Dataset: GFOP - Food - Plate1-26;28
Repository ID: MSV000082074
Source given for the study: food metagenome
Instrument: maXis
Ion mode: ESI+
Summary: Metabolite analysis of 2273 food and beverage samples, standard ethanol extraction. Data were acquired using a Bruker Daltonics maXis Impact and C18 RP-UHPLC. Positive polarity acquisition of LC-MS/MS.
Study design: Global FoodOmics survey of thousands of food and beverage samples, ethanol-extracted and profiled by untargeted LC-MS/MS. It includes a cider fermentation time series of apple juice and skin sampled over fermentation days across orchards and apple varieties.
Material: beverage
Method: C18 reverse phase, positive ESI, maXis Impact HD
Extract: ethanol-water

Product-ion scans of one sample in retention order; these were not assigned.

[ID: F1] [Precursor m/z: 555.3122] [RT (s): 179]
Ion m/z	relative abundance
147.077	154
171.113	179
199.109	226
227.102	54
244.129	1000
245.133	182
294.185	65
312.186	59
555.310	138

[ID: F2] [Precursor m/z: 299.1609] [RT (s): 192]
Ion m/z	relative abundance
86.098	54
114.055	49
114.104	62
120.079	102
129.114	99
130.099	104
147.123	425
155.094	55
157.107	68
173.102	175
201.056	70
207.079	103
234.065	69
235.076	147
239.080	51
250.064	83
261.054	55
263.071	186
264.066	58
265.087	86
267.106	86
277.087	110
278.056	915
279.061	201
293.082	1000
294.086	170
295.094	519
296.104	68

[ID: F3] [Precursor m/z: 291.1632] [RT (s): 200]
Ion m/z	relative abundance
72.082	50
98.061	113
114.103	213
115.087	46
131.129	322
157.108	279
175.040	50
186.030	45
201.056	102
207.081	127
234.067	48
235.074	192
236.080	68
237.091	49
249.089	53
250.063	48
252.078	64
253.083	43
262.061	67
263.070	212
264.072	61
265.085	88
267.101	175
268.104	41
277.085	156
278.058	1000
279.061	153
280.069	48

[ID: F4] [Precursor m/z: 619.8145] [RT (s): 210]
Ion m/z	relative abundance
87.056	63
110.072	61
177.088	38
252.108	66
269.939	36
289.942	80
308.174	92
331.956	89
333.949	37
351.961	61
393.972	167
395.966	42
413.977	118
415.972	120
422.216	79
455.989	160
457.985	46
475.992	207
477.988	329
478.981	38
495.760	36
496.253	64
531.774	45
535.302	45
540.006	1000
541.009	66
558.017	325
559.023	35

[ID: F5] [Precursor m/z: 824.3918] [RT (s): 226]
Ion m/z	relative abundance
147.076	48
209.093	86
217.132	214
218.135	54
226.122	98
227.106	42
244.128	1000
245.130	210
337.150	836
338.153	145
345.190	107
354.176	97
373.192	62
406.209	79
434.207	159
469.235	78
470.241	62
488.248	200
489.258	92
553.273	315
554.281	83
581.269	277
582.275	110
598.303	63
616.313	46
709.331	88
710.330	42
824.386	108

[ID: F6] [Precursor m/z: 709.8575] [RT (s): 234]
Ion m/z	relative abundance
70.068	48
101.071	56
120.080	79
147.078	142
183.148	89
217.130	70
226.118	141
227.104	61
240.097	130
244.129	1000
245.134	107
326.188	68
337.152	55
340.169	44
354.178	249
368.157	235
369.157	48
382.169	52
451.222	52
460.243	43
470.243	60
474.714	44
564.316	166
584.276	64
598.301	72
612.276	79

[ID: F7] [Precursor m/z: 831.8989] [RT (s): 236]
Ion m/z	relative abundance
147.076	82
181.098	68
209.095	51
217.134	80
226.119	163
233.131	101
244.129	1000
245.134	150
337.152	448
338.151	92
354.180	213
355.183	72
391.203	51
434.200	69
470.246	45
488.254	171
489.253	55
569.273	181
570.275	92
579.289	122
580.290	74
597.268	159
598.272	71
598.314	48
614.297	64
713.367	122
714.351	49
823.409	81

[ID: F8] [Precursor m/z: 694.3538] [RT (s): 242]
Ion m/z	relative abundance
101.071	67
130.049	48
147.076	173
183.149	71
209.092	111
217.133	91
226.119	206
227.105	54
243.144	60
244.128	1000
245.133	109
337.150	490
338.153	97
339.201	44
354.176	266
355.180	46
434.209	34
451.227	50
470.240	47
536.321	34
553.280	100
554.283	61
564.312	97
565.316	43
581.271	122
582.275	79
598.297	73
599.301	34

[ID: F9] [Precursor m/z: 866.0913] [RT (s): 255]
Ion m/z	relative abundance
70.069	76
86.098	218
136.077	74
185.090	83
187.144	276
213.087	76
215.142	111
233.129	572
234.126	69
261.123	332
265.127	80
300.121	169
302.173	73
344.162	190
345.165	80
362.173	425
363.177	75
475.266	69
822.739	134
828.047	80
828.401	190
828.745	83
829.053	82
854.404	69
856.428	73
860.093	85
860.747	108
866.092	1000

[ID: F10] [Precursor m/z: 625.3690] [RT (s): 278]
Ion m/z	relative abundance
228.134	89
475.993	35
477.990	48
540.007	120
558.018	48
622.029	1000
623.032	259

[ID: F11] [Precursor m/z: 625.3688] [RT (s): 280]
Ion m/z	relative abundance
477.987	37
540.005	102
558.016	38
622.029	1000
623.032	253

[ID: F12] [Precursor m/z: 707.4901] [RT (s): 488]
Ion m/z	relative abundance
706.477	86
707.337	42
707.490	1000
